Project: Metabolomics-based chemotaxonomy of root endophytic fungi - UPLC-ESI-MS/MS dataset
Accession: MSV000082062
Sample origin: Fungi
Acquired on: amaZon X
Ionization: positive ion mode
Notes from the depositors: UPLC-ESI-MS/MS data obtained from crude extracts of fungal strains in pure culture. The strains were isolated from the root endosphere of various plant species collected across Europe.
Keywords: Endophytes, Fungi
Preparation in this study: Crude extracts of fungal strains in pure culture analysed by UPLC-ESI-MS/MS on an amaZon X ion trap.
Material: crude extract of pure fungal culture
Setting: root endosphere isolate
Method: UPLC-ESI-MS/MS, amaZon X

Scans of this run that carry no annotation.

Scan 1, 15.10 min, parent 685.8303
640.2244, 100;
599.1422, 48;
640.4260, 33;
667.5535, 30;
668.1884, 28;
601.2424, 26;
427.3034, 25;
626.3038, 25;
666.5945, 23;
487.2094, 22;
587.2406, 21;
668.3627, 21;
390.0844, 20;
429.9310, 20;
655.8344, 20;
408.4594, 20;
663.2095, 18;
607.4608, 18;
557.3031, 17;
612.4073, 17;
643.2855, 16;
649.3993, 15

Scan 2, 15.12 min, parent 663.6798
607.3228, 100;
551.2883, 90;
495.2345, 32;
549.2975, 29;
608.2961, 28;
552.2739, 27;
496.2457, 14;
336.1449, 13;
497.2922, 7;
449.2193, 6;
550.2601, 5;
551.6952, 5;
609.3318, 4;
553.2796, 4;
575.3485, 3;
551.8258, 3;
337.1290, 3;
496.3845, 2;
576.3539, 2;
552.6716, 2;
644.3664, 2;
450.3003, 2

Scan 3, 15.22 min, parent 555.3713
397.2866, 100;
511.2033, 59;
509.3336, 28;
537.1323, 27;
539.2851, 26;
398.3239, 24;
510.2631, 23;
281.0155, 21;
493.2335, 19;
467.1303, 18;
387.0641, 18;
512.2078, 17;
313.1166, 16;
497.5544, 15;
469.3551, 14;
296.1838, 14;
538.3528, 12;
494.2930, 11;
314.1231, 11;
361.1491, 11;
297.3065, 11;
537.4030, 11

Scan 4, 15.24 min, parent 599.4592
441.3758, 100;
555.2863, 99;
595.3799, 67;
581.3218, 52;
553.2866, 39;
537.1396, 33;
458.3589, 32;
556.1625, 31;
557.3757, 28;
597.3962, 28;
511.2287, 27;
342.2574, 27;
442.2417, 26;
579.2634, 26;
597.2128, 22;
583.4758, 22;
512.2071, 22;
582.4652, 22;
463.4443, 21;
472.3031, 21;
415.2164, 20;
301.1415, 20

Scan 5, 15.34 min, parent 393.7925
268.1314, 100;
269.1636, 42;
267.1065, 25;
134.0740, 21;
335.2280, 18;
211.0688, 10;
251.1363, 10;
323.1675, 10;
270.1716, 7;
322.2145, 7;
291.2265, 6;
199.1093, 5;
227.1614, 4;
309.1476, 4;
171.1046, 4;
265.1487, 4;
283.2069, 4;
223.1262, 4;
336.2643, 4;
252.1579, 4;
225.1190, 3;
215.1210, 3

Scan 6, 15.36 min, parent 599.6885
296.1222, 100;
471.2733, 99;
349.1827, 78;
555.2833, 54;
583.3850, 27;
459.3510, 23;
441.2881, 19;
581.2780, 18;
342.2335, 18;
358.9241, 18;
529.8969, 16;
583.9979, 15;
581.4650, 15;
531.2905, 14;
395.1860, 14;
391.1929, 13;
449.2107, 13;
493.2086, 13;
554.3444, 12;
432.2965, 12;
582.3679, 12;
525.2102, 12

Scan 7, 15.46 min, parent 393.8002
268.1431, 100;
269.1355, 43;
134.0994, 21;
267.1405, 20;
335.2368, 15;
323.2126, 10;
270.1116, 9;
309.1766, 8;
322.2403, 8;
211.1224, 7;
199.0557, 6;
227.1409, 6;
377.3110, 6;
291.1176, 6;
251.1485, 5;
253.0005, 5;
375.2495, 5;
265.1634, 4;
311.2668, 4;
135.1359, 4;
336.2050, 4;
213.0763, 4

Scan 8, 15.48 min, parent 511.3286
283.1790, 100;
467.1835, 80;
256.3174, 73;
383.2887, 61;
493.3899, 59;
465.1867, 55;
327.1093, 54;
424.1826, 52;
491.4285, 51;
495.2904, 39;
371.1005, 34;
468.1223, 34;
285.3356, 33;
464.3285, 33;
379.1103, 33;
361.1283, 29;
177.0056, 29;
493.1310, 28;
239.1158, 24;
330.1469, 23;
451.3104, 23;
343.0814, 21

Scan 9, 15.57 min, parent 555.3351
511.2304, 100;
427.3260, 42;
493.2515, 39;
539.2666, 39;
371.0563, 38;
405.1909, 36;
467.1913, 35;
222.0653, 34;
473.0562, 31;
327.1774, 31;
305.0572, 29;
535.4423, 27;
509.4667, 26;
386.2392, 25;
449.1711, 25;
298.2693, 25;
423.1552, 24;
537.2419, 23;
538.3000, 23;
313.0374, 23;
479.5218, 22;
381.8978, 22

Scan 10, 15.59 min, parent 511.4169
383.2581, 100;
327.1934, 40;
283.1040, 36;
467.1840, 35;
465.3914, 35;
495.3078, 28;
343.0926, 26;
256.2033, 23;
466.4111, 19;
170.9539, 18;
493.2092, 18;
423.3250, 18;
492.3118, 16;
449.2046, 15;
493.4275, 14;
494.3170, 14;
303.0993, 14;
397.2247, 14;
491.9222, 13;
425.1002, 10;
455.3276, 9;
207.1467, 9

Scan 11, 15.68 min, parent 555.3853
511.1882, 100;
538.5017, 52;
537.4435, 49;
553.2650, 40;
493.3857, 39;
449.1865, 38;
512.3036, 37;
509.2224, 33;
379.1123, 27;
405.0894, 27;
539.2831, 27;
220.8348, 27;
537.1578, 26;
327.1229, 24;
467.1300, 22;
535.4406, 22;
483.2399, 22;
299.1528, 21;
492.4754, 21;
544.3051, 21;
468.1833, 20;
387.1337, 19

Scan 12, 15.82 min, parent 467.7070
239.0920, 100;
451.2825, 93;
283.1681, 87;
421.3147, 80;
423.1567, 79;
259.0931, 59;
284.2192, 58;
450.9896, 46;
449.2183, 41;
311.0309, 38;
450.2399, 34;
405.2123, 31;
397.1812, 29;
375.7613, 28;
354.9276, 26;
165.0841, 26;
312.0258, 21;
424.2754, 21;
355.1735, 20;
449.4379, 19;
420.7212, 18;
137.1055, 18

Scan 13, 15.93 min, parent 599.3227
317.1718, 100;
555.1411, 56;
433.3018, 53;
597.4474, 40;
581.1968, 36;
405.1677, 30;
555.3434, 29;
449.1652, 28;
511.2455, 25;
397.3678, 25;
581.4000, 24;
493.2128, 23;
343.1222, 22;
484.3387, 21;
415.1893, 21;
579.2968, 20;
495.0030, 19;
497.3025, 19;
423.1504, 18;
257.2487, 17;
324.0533, 17;
538.2346, 16

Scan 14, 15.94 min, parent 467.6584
283.0647, 100;
239.0797, 81;
421.2976, 75;
451.1815, 66;
422.1825, 55;
451.3707, 54;
449.1842, 53;
203.1592, 47;
423.1564, 44;
449.3907, 39;
258.9918, 36;
354.9838, 36;
448.3650, 32;
311.0570, 31;
191.2241, 31;
450.2451, 29;
198.9169, 29;
259.3194, 27;
394.2452, 27;
240.0078, 26;
155.1355, 23;
403.0974, 23

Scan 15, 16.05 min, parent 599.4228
433.2529, 100;
555.2949, 73;
581.2402, 25;
582.3385, 23;
597.4119, 21;
449.1086, 16;
556.1988, 15;
553.4125, 14;
583.2540, 14;
511.2509, 13;
317.1293, 13;
573.3970, 13;
453.2717, 11;
467.3181, 11;
482.2093, 11;
537.2690, 11;
444.3656, 11;
267.0620, 10;
543.3054, 10;
469.2275, 10;
493.2346, 10;
419.2259, 10

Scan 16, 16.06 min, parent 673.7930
544.3552, 100;
655.4232, 59;
585.3799, 56;
543.3845, 47;
656.4354, 40;
561.3594, 35;
545.3800, 27;
586.3599, 25;
335.1970, 15;
601.4297, 14;
391.2350, 12;
563.3180, 10;
573.3597, 9;
562.4111, 8;
637.4058, 8;
617.3948, 7;
504.3479, 7;
336.0878, 7;
350.1854, 6;
533.3986, 6;
657.4539, 6;
654.3376, 5

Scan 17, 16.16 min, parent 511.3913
283.1651, 100;
467.1720, 88;
327.2039, 68;
465.3713, 46;
493.3148, 37;
343.0948, 33;
464.9961, 32;
256.2325, 32;
466.3793, 31;
469.1487, 29;
421.0962, 27;
509.3947, 25;
303.0332, 22;
371.2707, 22;
494.4332, 21;
385.3031, 18;
495.4066, 18;
495.1501, 18;
467.4677, 17;
300.2677, 16;
509.0941, 16;
282.2424, 16

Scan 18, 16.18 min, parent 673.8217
545.3451, 100;
546.3605, 27;
544.3638, 24;
655.3529, 18;
336.1208, 18;
585.3336, 15;
561.3460, 13;
656.4647, 12;
350.1678, 11;
563.2423, 11;
543.3445, 8;
547.4442, 7;
549.2451, 6;
463.3404, 5;
218.0687, 5;
449.1917, 4;
586.3069, 4;
335.1264, 4;
504.3547, 3;
391.1853, 3;
654.5637, 3;
379.1781, 3

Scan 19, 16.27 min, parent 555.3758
511.1871, 100;
553.3588, 81;
371.2515, 47;
327.2347, 43;
538.3376, 40;
353.1729, 38;
537.2498, 37;
222.0086, 36;
510.2769, 34;
361.2094, 34;
536.4285, 34;
385.0221, 34;
288.0530, 28;
449.2836, 25;
341.1180, 23;
241.8970, 23;
520.4968, 23;
377.1074, 22;
399.1756, 22;
467.0844, 22;
538.7485, 22;
390.0554, 21

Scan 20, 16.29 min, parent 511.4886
283.1077, 100;
343.1058, 65;
467.1700, 62;
256.2225, 57;
303.0788, 38;
327.1747, 37;
495.3761, 35;
465.2511, 29;
342.0818, 28;
493.0755, 25;
370.2441, 21;
494.9510, 21;
361.2209, 21;
373.1301, 21;
424.9279, 20;
468.2148, 18;
493.3561, 17;
441.9764, 16;
285.2313, 16;
466.4157, 16;
258.9688, 15;
422.3656, 15

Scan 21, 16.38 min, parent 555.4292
511.2033, 100;
512.3349, 44;
537.3175, 34;
260.9908, 30;
371.0891, 29;
327.0947, 21;
553.3748, 21;
509.3464, 20;
386.0947, 19;
311.1469, 18;
347.0536, 18;
320.0806, 18;
401.3259, 17;
539.3241, 17;
472.0537, 16;
493.1768, 16;
300.3746, 16;
467.1708, 16;
488.9593, 15;
519.1165, 14;
387.2332, 14;
521.3633, 14

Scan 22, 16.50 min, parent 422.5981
336.2325, 100;
337.2487, 40;
134.0734, 32;
148.0920, 12;
296.2631, 10;
350.3090, 10;
377.1636, 9;
322.2294, 7;
338.2720, 6;
351.3144, 6;
196.0997, 3;
324.2027, 2;
323.1790, 2;
308.1143, 2;
195.0877, 2;
135.0886, 2;
365.2718, 2;
364.2061, 2;
149.1209, 2;
405.2668, 2;
191.1781, 2;
352.2103, 2

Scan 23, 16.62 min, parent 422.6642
336.2417, 100;
337.2471, 32;
134.0765, 17;
148.0491, 15;
350.2779, 10;
322.2523, 8;
377.2657, 6;
351.2440, 6;
323.1876, 4;
338.2198, 4;
296.2014, 2;
364.2963, 2;
378.2976, 2;
239.0518, 2;
195.9969, 1;
120.1000, 1;
351.3648, 1;
267.1318, 1;
352.3428, 1;
365.3364, 1;
294.1043, 1

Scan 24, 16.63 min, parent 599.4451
555.1807, 100;
397.2770, 90;
581.3699, 76;
556.3016, 45;
582.4697, 38;
317.1905, 36;
423.2429, 34;
508.3940, 31;
553.3692, 28;
436.2841, 28;
270.3219, 28;
433.1696, 27;
528.8033, 25;
311.2662, 25;
303.1326, 25;
467.0704, 24;
457.3375, 23;
515.1014, 23;
442.0295, 22;
343.0956, 22;
389.2405, 21;
499.2760, 21

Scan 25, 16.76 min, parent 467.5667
239.1201, 100;
283.1240, 100;
421.3130, 90;
451.2805, 62;
355.0645, 46;
258.9565, 35;
449.2141, 32;
409.3901, 28;
423.2608, 24;
300.7640, 20;
311.0407, 19;
203.1498, 19;
135.1083, 18;
337.0641, 18;
187.0731, 17;
448.3277, 16;
161.1039, 16;
240.0597, 14;
449.5369, 14;
317.2076, 13;
401.1030, 13;
459.8344, 13

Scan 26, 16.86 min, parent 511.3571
283.1193, 100;
467.2154, 75;
327.0863, 60;
465.2003, 38;
495.1222, 35;
449.2385, 32;
256.2476, 29;
452.2289, 27;
379.1741, 24;
343.0532, 22;
493.1562, 20;
405.1833, 19;
495.3621, 18;
371.1141, 17;
494.2899, 17;
284.1593, 17;
303.1549, 17;
269.1425, 16;
509.3366, 15;
465.3858, 15;
309.2408, 14;
397.3975, 14

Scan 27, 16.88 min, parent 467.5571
421.3002, 100;
239.0851, 96;
283.1542, 81;
451.1207, 57;
451.3241, 56;
422.2839, 51;
423.2867, 40;
258.9954, 34;
326.1420, 32;
449.2022, 29;
355.0532, 28;
237.0515, 26;
215.0733, 25;
383.0891, 24;
412.7094, 22;
177.1315, 22;
205.1457, 21;
259.2206, 20;
339.0969, 20;
421.0099, 19;
325.0680, 19;
295.1768, 19

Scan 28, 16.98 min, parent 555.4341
493.2117, 100;
511.1700, 68;
371.0540, 49;
535.5297, 37;
353.2856, 37;
539.2596, 33;
426.1645, 30;
327.1199, 29;
270.1448, 28;
509.3352, 26;
538.2452, 25;
405.1362, 23;
537.2043, 22;
513.1704, 22;
295.1959, 21;
354.1869, 20;
486.3343, 18;
298.1541, 16;
221.9650, 16;
538.6140, 16;
536.4158, 16;
259.0847, 15

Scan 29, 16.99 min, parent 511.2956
253.1713, 100;
283.1411, 55;
467.1684, 48;
493.3466, 47;
343.0556, 32;
327.1017, 25;
465.2500, 21;
494.4821, 21;
509.2626, 16;
371.1059, 16;
343.2192, 15;
493.5586, 15;
221.0782, 14;
495.3497, 14;
501.2419, 14;
328.1445, 14;
256.1567, 13;
302.9816, 13;
405.0737, 12;
397.2403, 12;
347.1161, 12;
298.2093, 11

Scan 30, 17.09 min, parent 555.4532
538.5126, 100;
511.2121, 49;
539.5176, 29;
537.3010, 17;
371.1320, 16;
387.0737, 14;
467.2522, 14;
520.5155, 11;
405.1427, 11;
327.1368, 10;
423.1896, 9;
298.2868, 9;
385.7180, 8;
512.2717, 8;
283.2971, 8;
300.1758, 7;
553.4186, 7;
398.0536, 7;
513.0654, 6;
553.6535, 6;
536.3900, 6;
287.0998, 6

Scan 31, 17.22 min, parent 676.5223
563.2740, 100;
336.1555, 99;
549.2540, 51;
350.1207, 47;
463.1979, 30;
564.2062, 26;
449.2093, 19;
641.0774, 17;
337.1039, 11;
550.2794, 11;
545.3953, 10;
657.5031, 10;
232.0990, 9;
354.1269, 9;
352.1222, 8;
351.2150, 8;
464.2863, 8;
642.0736, 7;
546.3571, 6;
465.2110, 6;
218.1083, 5;
236.1414, 5

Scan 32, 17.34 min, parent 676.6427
563.2866, 100;
336.1352, 85;
350.1380, 54;
549.2726, 47;
463.2511, 36;
564.2436, 20;
449.2537, 17;
641.0936, 16;
337.1485, 15;
546.4097, 14;
218.0679, 14;
351.2199, 12;
550.2408, 11;
657.4235, 11;
505.2924, 10;
354.1604, 10;
658.4861, 8;
642.0731, 7;
547.4087, 6;
545.4343, 6;
368.1484, 6;
565.2251, 6

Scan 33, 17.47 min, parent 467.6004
451.2883, 100;
421.2411, 87;
423.2634, 68;
283.1327, 64;
422.3249, 49;
239.1156, 49;
409.3654, 37;
259.0193, 36;
449.2137, 27;
133.0857, 26;
354.9411, 23;
447.1581, 20;
135.1435, 19;
214.9957, 19;
424.0827, 17;
406.2798, 16;
296.3466, 16;
397.2061, 16;
360.9710, 14;
465.2740, 14;
339.1888, 14;
173.0368, 13

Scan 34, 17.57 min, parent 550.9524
298.3294, 100;
299.3076, 28;
533.2289, 18;
467.1692, 7;
534.2691, 7;
425.1858, 5;
534.0618, 4;
501.7491, 4;
465.1787, 3;
392.2421, 3;
343.1278, 3;
271.3141, 3;
409.1468, 3;
296.3306, 3;
292.2896, 2;
271.9906, 2;
535.3531, 2;
311.2500, 2;
257.1468, 2;
491.4593, 2;
466.3496, 2;
507.2484, 2

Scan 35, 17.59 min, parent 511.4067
283.1501, 100;
467.1486, 72;
327.1154, 66;
343.0909, 58;
465.2589, 58;
438.2628, 50;
495.2810, 36;
493.3816, 35;
371.1147, 32;
481.2448, 29;
240.1313, 29;
439.2342, 27;
492.4882, 27;
256.1616, 27;
277.2593, 24;
303.0280, 24;
466.1519, 23;
438.7754, 23;
344.1557, 22;
214.9427, 22;
496.3958, 21;
300.2516, 21

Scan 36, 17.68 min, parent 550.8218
298.3452, 100;
533.2005, 18;
299.3397, 13;
534.2289, 5;
296.2934, 5;
465.2432, 5;
425.2373, 4;
489.2107, 4;
287.0393, 2;
529.9675, 2;
482.0530, 2;
467.0437, 2;
405.1780, 2;
531.6074, 2;
343.0531, 2;
393.1674, 2;
466.2008, 2;
426.1078, 2;
505.2095, 1;
410.3347, 1;
317.0217, 1;
505.8025, 1

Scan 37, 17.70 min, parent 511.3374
467.1565, 100;
438.7059, 72;
371.1567, 61;
343.1443, 60;
353.1489, 44;
438.1769, 43;
256.1949, 40;
283.2109, 38;
327.1840, 37;
284.1584, 37;
300.2607, 36;
460.2096, 35;
495.1648, 34;
492.3058, 33;
325.2430, 33;
467.4491, 32;
430.1770, 32;
300.7831, 31;
376.2094, 30;
351.2099, 30;
405.1295, 28;
215.0856, 27

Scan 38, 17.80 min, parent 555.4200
538.4916, 100;
539.3408, 74;
511.1306, 46;
532.9730, 43;
524.0532, 39;
345.2437, 37;
298.2450, 36;
511.3489, 35;
221.0543, 33;
482.5851, 32;
300.3195, 32;
539.0913, 32;
547.1469, 31;
543.2097, 31;
520.5074, 31;
449.2911, 29;
493.1161, 29;
535.2531, 25;
512.1992, 24;
282.2383, 23;
533.7963, 23;
536.6666, 22

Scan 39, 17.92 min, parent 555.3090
538.4924, 100;
300.2729, 46;
298.2690, 44;
520.5052, 32;
356.7093, 27;
511.1606, 25;
282.2080, 21;
384.1783, 19;
536.4600, 18;
280.1848, 18;
503.7405, 17;
405.1865, 17;
211.1729, 17;
511.3778, 16;
495.3161, 16;
510.1459, 16;
291.1473, 16;
327.1244, 15;
449.3165, 15;
371.1418, 15;
512.9471, 14;
530.3251, 13

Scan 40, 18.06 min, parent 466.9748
465.1655, 100;
462.4335, 99;
461.8133, 83;
463.9135, 65;
463.3967, 64;
462.7787, 63;
464.2064, 40;
460.7703, 39;
461.3325, 36;
462.0424, 30;
463.0833, 28;
461.0210, 25;
283.2042, 23;
464.6711, 22;
407.2824, 22;
449.3010, 21;
423.2718, 20;
443.7165, 20;
446.7388, 20;
444.0873, 20;
444.4335, 17;
405.3106, 16

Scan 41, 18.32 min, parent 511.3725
467.2140, 100;
456.9908, 66;
468.1797, 59;
455.5577, 47;
493.1546, 46;
331.0237, 41;
503.2415, 40;
380.9906, 39;
489.5569, 39;
492.8751, 37;
452.0024, 36;
500.3119, 34;
471.1409, 34;
421.2410, 34;
434.0244, 33;
475.7745, 33;
507.8251, 32;
454.1181, 32;
424.1932, 31;
343.3655, 31;
391.9282, 30;
440.7861, 30

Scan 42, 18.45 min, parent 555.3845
511.2215, 100;
423.2772, 47;
548.3345, 27;
539.0653, 22;
537.3992, 21;
544.9803, 19;
542.6155, 19;
491.1938, 19;
524.9301, 18;
538.1476, 18;
526.6786, 17;
361.8552, 17;
371.1470, 17;
298.3289, 17;
525.9708, 16;
458.0087, 16;
243.0236, 15;
491.6995, 15;
492.9742, 15;
456.3658, 15;
535.1830, 14;
467.2688, 13

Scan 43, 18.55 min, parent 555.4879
511.2523, 100;
538.9752, 91;
455.1642, 82;
362.8382, 65;
545.8616, 64;
541.4237, 62;
492.5164, 57;
493.3029, 53;
361.8384, 46;
449.3199, 46;
513.8943, 45;
537.2122, 41;
512.1663, 40;
500.6506, 38;
222.0596, 37;
405.2070, 36;
549.3992, 33;
531.5636, 33;
516.2315, 32;
524.8713, 32;
508.8327, 32;
496.3177, 31

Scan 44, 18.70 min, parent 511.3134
501.1152, 100;
492.0506, 96;
495.5780, 96;
485.6501, 82;
494.1916, 81;
467.2105, 81;
470.1419, 80;
484.7563, 79;
449.2195, 78;
492.6723, 70;
487.0587, 69;
450.1072, 68;
489.6638, 65;
501.6123, 56;
499.0114, 56;
486.6844, 55;
490.5388, 55;
405.2195, 54;
504.0243, 54;
493.4012, 51;
465.0548, 51;
452.0345, 51

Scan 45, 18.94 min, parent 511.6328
488.0135, 100;
466.9963, 91;
503.4944, 55;
494.2404, 54;
504.7923, 52;
467.3120, 42;
450.1339, 41;
460.0861, 39;
407.8142, 39;
452.0733, 38;
491.7594, 37;
490.3502, 36;
472.9646, 36;
492.9409, 36;
501.1583, 35;
485.4975, 35;
471.1073, 35;
495.7400, 33;
452.7780, 31;
322.9565, 30;
488.4475, 29;
486.5478, 28

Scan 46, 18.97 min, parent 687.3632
668.3240, 100;
669.3440, 79;
643.2562, 46;
644.2371, 25;
493.1964, 22;
640.3509, 21;
665.8586, 21;
595.8171, 20;
641.9551, 17;
538.2719, 15;
639.5605, 15;
555.1171, 14;
667.9041, 14;
587.5414, 13;
646.6013, 13;
537.2148, 11;
625.0475, 11;
609.3868, 11;
641.2415, 11;
649.3190, 10;
670.1149, 10;
581.2628, 10

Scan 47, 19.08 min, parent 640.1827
196.0920, 100;
621.2514, 64;
214.0465, 59;
427.2577, 31;
527.2666, 25;
622.2234, 25;
612.2772, 23;
528.1538, 23;
197.1061, 13;
444.8297, 11;
621.9205, 11;
314.1859, 8;
215.0885, 8;
624.8968, 7;
613.2407, 7;
499.3032, 7;
623.3000, 6;
214.2374, 6;
428.2773, 6;
186.1925, 5;
232.1939, 5;
185.7749, 5

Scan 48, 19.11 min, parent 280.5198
180.0109, 100;
182.0497, 13;
153.0377, 13;
180.9937, 12;
148.0065, 7;
263.2760, 5;
230.1070, 4;
138.1404, 4;
252.1198, 2;
120.0742, 2;
248.9678, 2;
245.0655, 2;
232.0307, 2;
248.0682, 2;
167.0663, 2;
122.9681, 2;
267.2431, 2;
177.1470, 1;
151.0356, 1;
236.1394, 1;
125.1367, 1;
150.0111, 1

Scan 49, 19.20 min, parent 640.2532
196.0874, 100;
214.1155, 62;
527.2258, 56;
612.2657, 35;
427.1672, 33;
621.2615, 30;
528.2099, 16;
186.0619, 14;
314.0495, 14;
582.3344, 13;
197.0805, 12;
611.7343, 10;
444.7838, 8;
633.8055, 8;
499.2278, 8;
215.1154, 7;
414.2615, 7;
613.3492, 6;
428.2368, 6;
621.7993, 6;
594.9597, 6;
399.7527, 5

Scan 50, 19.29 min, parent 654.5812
196.0911, 100;
210.1011, 81;
214.1290, 39;
228.0962, 32;
441.1715, 24;
626.2044, 21;
592.6796, 18;
636.0930, 17;
427.2520, 17;
527.2167, 16;
200.0609, 15;
627.2585, 15;
198.0529, 14;
541.2740, 14;
606.5714, 11;
441.3255, 10;
314.2719, 10;
543.1166, 10;
641.0220, 10;
640.3973, 7;
412.3408, 7;
542.2036, 7

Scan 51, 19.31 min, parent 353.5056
214.9490, 100;
165.0293, 53;
285.0038, 47;
216.8470, 19;
286.9671, 19;
320.9437, 18;
321.9603, 11;
337.9435, 10;
286.1563, 8;
335.0597, 8;
311.3359, 8;
336.1445, 6;
165.9223, 5;
333.6779, 5;
334.2731, 4;
285.7162, 4;
216.0865, 4;
344.1781, 4;
313.8342, 3;
323.0166, 3;
332.0210, 3;
310.9279, 3

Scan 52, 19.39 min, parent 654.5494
214.1097, 100;
196.1906, 98;
210.0909, 97;
427.2298, 61;
228.0664, 45;
441.1983, 43;
527.3042, 39;
606.8291, 38;
541.2117, 37;
626.2566, 31;
528.2842, 30;
442.3214, 29;
197.0347, 27;
609.4200, 24;
523.6780, 18;
399.2255, 15;
640.3377, 13;
634.8343, 13;
542.1880, 12;
210.2696, 12;
637.2424, 12;
459.1730, 12

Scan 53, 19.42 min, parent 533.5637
515.2017, 100;
517.0236, 82;
489.2234, 68;
309.1165, 64;
487.8656, 44;
485.9603, 43;
217.1785, 43;
531.7405, 42;
172.1468, 39;
177.9595, 34;
486.7715, 33;
464.7100, 33;
361.9280, 30;
339.0932, 29;
266.0218, 29;
377.8656, 29;
405.8983, 29;
491.8654, 28;
503.8029, 28;
506.7094, 28;
526.0227, 26;
176.9612, 26
